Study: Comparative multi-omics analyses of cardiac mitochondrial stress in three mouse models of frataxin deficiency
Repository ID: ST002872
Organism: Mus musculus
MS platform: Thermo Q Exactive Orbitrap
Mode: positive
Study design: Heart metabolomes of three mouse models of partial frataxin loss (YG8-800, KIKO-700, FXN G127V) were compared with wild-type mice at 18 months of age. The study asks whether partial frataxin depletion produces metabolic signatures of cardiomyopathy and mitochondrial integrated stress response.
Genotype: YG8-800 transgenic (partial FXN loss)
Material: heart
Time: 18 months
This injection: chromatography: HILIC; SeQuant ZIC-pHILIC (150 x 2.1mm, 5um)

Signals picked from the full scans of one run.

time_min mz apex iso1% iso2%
8.79 115.094 9.7e4 - -
8.79 343.233 8.9e4 - -
8.79 162.614 7.8e4 - -
8.79 155.081 6.2e4 - -
8.81 200.068 1.4e5 - -
8.81 168.945 7.0e4 - -
8.81 125.021 3.8e4 - -
8.83 103.039 1.7e5 - -
8.83 182.115 1.6e5 - -
8.83 102.091 1.4e5 - -
8.83 319.258 1.4e5 - -
8.83 144.065 1.3e5 - -
8.83 101.059 8.4e4 - -
8.85 162.125 3.3e5 - -
8.85 345.198 1.1e5 - -
8.85 307.222 9.6e4 - -
8.85 126.091 2.8e4 - -
8.85 143.117 2.8e4 - -
8.87 104.102 3.2e5 - -
8.87 212.128 2.0e5 - -
8.87 207.078 1.2e5 - -
8.87 85.028 7.1e4 - -
8.87 292.035 6.6e4 - -
8.89 263.232 1.8e5 - -
8.91 243.183 3.5e5 - -
8.91 247.003 2.4e5 17 -
8.91 221.185 1.4e5 - -
8.91 270.201 8.9e4 - -
8.91 316.067 7.9e4 - -
8.91 147.117 6.4e4 - -
8.91 398.070 4.3e4 - -
8.91 108.081 2.7e4 - -
8.93 316.079 9.6e4 - -
8.93 241.227 5.6e4 - -
8.93 115.086 4.0e4 - -
8.93 445.164 3.9e4 - -
8.93 239.102 3.6e4 - -
8.93 450.059 2.9e4 - -
8.95 126.102 4.1e5 - -
8.95 167.048 3.4e5 - -
8.95 305.098 1.1e5 - -
8.95 184.045 1.0e5 - -
8.95 327.079 9.0e4 - -
8.95 368.056 8.1e4 - -
8.95 104.117 5.4e4 - -
8.95 148.121 4.0e4 - -
8.95 159.113 3.7e4 - -
8.95 224.088 3.4e4 - -
8.97 136.075 4.1e5 11 -
8.97 123.044 1.1e5 - -
8.97 147.044 6.8e4 - -
8.97 119.049 6.7e4 - -
8.97 262.110 6.6e4 - -
8.97 118.065 6.5e4 - -
8.97 286.053 5.0e4 - -
8.97 164.143 4.4e4 - -
8.97 147.114 4.4e4 - -
8.97 308.047 3.5e4 - -
8.97 248.027 3.4e4 - -
8.97 147.124 2.8e4 - -
8.97 294.032 2.5e4 - -
8.97 437.132 2.4e4 - -
8.97 139.018 2.4e4 - -
9.00 165.054 3.0e5 7 -
9.00 225.072 2.7e5 13 -
9.00 226.044 2.6e5 16 -
9.00 109.076 8.3e4 - -
9.00 164.066 5.2e4 - -
9.00 207.081 5.2e4 - -
9.00 200.023 3.7e4 - -
9.00 284.003 3.2e4 - -
9.00 478.184 3.1e4 - -
9.00 157.097 2.5e4 - -
9.02 144.102 2.2e5 - -
9.02 124.024 1.1e5 - -
9.02 222.005 7.4e4 - -
9.02 291.191 6.3e4 - -
9.02 201.087 5.1e4 - -
9.02 264.071 2.9e4 - -
9.02 262.981 2.9e4 - -
9.02 275.090 2.9e4 - -
9.02 168.051 2.5e4 - -
9.04 198.112 7.6e4 - -
9.04 140.037 7.2e4 - -
9.04 160.097 5.0e4 - -
9.04 141.102 4.2e4 - -
9.04 182.032 3.4e4 - -
9.04 180.101 2.5e4 - -
9.06 109.076 2.1e5 - -
9.06 104.992 1.8e5 - -
9.06 146.165 1.0e5 - -
9.06 100.112 1.0e5 - -
9.06 134.117 8.3e4 - -
9.06 199.001 6.8e4 - -
9.06 127.099 4.4e4 - -
9.06 246.181 3.4e4 - -
9.06 208.025 2.7e4 - -
9.06 261.144 2.7e4 - -
9.06 249.001 2.6e4 - -
9.06 198.168 2.4e4 - -
9.06 224.083 2.4e4 - -
9.08 176.139 7.1e4 - -
9.08 186.995 3.9e4 - -
9.08 244.129 3.9e4 - -
9.08 156.102 3.5e4 - -
9.08 112.050 2.6e4 - -
9.08 202.056 2.4e4 - -
9.10 161.092 3.3e5 - -
9.10 84.081 1.9e5 - -
9.10 180.105 1.0e5 - -
9.10 359.218 6.9e4 - -
9.10 125.090 3.3e4 - -
9.10 122.060 2.8e4 - -
9.12 131.162 8.1e4 - -
9.12 189.134 6.5e4 - -
9.12 134.081 4.0e4 - -
9.12 136.112 3.9e4 - -
9.12 193.143 2.7e4 - -
9.15 170.084 9.0e4 - -
9.15 131.081 3.9e4 - -
9.15 170.082 3.5e4 - -
9.15 185.064 3.2e4 - -
9.15 121.039 3.0e4 - -
9.15 230.113 2.8e4 - -
9.15 112.039 2.7e4 - -
9.17 214.056 1.2e5 - -
9.17 117.102 5.2e4 - -
9.17 203.102 4.7e4 - -
9.17 382.057 3.9e4 - -
9.17 231.028 3.0e4 - -
9.17 293.109 2.9e4 - -
9.17 272.004 2.6e4 - -
9.19 107.089 2.7e5 10 -
9.19 88.076 2.5e5 - -
9.19 170.969 2.2e5 - -
9.19 204.123 2.1e5 - -
9.19 153.066 6.7e4 - -
9.19 211.996 4.2e4 - -
9.19 186.944 2.8e4 - -
9.19 234.096 2.6e4 - -
9.21 171.090 1.5e5 - -
9.21 101.071 1.2e5 - -
9.21 127.086 7.2e4 - -
9.21 168.077 4.9e4 - -
9.21 96.068 3.8e4 - -
9.21 70.065 3.1e4 - -
9.21 317.174 3.1e4 - -
9.23 157.061 1.6e5 - -
9.23 178.107 6.6e4 - -
9.23 147.076 6.3e4 - -
9.23 140.082 4.7e4 - -
9.23 96.064 2.6e4 - -
9.25 143.081 5.8e4 - -
9.25 444.092 4.7e4 - -
9.25 192.123 3.2e4 - -
9.25 123.079 3.0e4 - -
9.28 122.071 8.3e4 - -
9.28 219.071 7.5e4 - -
9.28 131.118 4.6e4 - -
9.30 204.098 2.0e5 8 -
9.30 116.107 8.1e4 - -
9.30 154.086 6.1e4 - -
9.30 213.063 2.9e4 - -
9.30 201.052 2.8e4 - -
9.30 263.023 2.5e4 - -
9.32 197.089 3.4e5 8 -
9.32 213.098 2.3e5 - -
9.32 119.089 1.3e5 10 -
9.32 112.076 3.4e4 - -
9.32 345.026 2.8e4 - -
9.32 88.112 2.5e4 - -
9.34 270.148 4.8e4 - -
9.34 304.050 3.0e4 - -
9.37 203.015 2.4e5 5 -
9.37 203.139 1.5e5 10 -
9.37 250.050 1.1e5 - -
9.37 282.068 5.7e4 - -
9.37 260.973 3.4e4 - -
9.37 140.068 3.2e4 - -
9.37 277.089 3.2e4 - -
9.37 378.132 3.2e4 - -
9.37 225.120 2.8e4 - -
9.37 110.060 2.8e4 - -
9.37 287.992 2.7e4 - -
9.37 231.134 2.4e4 - -
9.39 218.113 4.3e4 - -
9.39 307.100 3.5e4 - -
9.39 89.071 3.4e4 - -
9.39 238.991 2.7e4 - -
9.43 80.948 5.2e4 - -
9.46 105.074 5.0e4 - -
9.46 282.083 3.3e4 - -
9.46 170.048 2.9e4 - -
9.48 117.066 1.3e5 - -
9.48 205.068 9.6e4 - -
9.48 174.112 8.0e4 - -
9.48 148.993 2.8e4 - -
9.50 127.050 3.0e5 6 4
9.50 385.128 1.4e5 13 -
9.50 177.087 4.9e4 - -
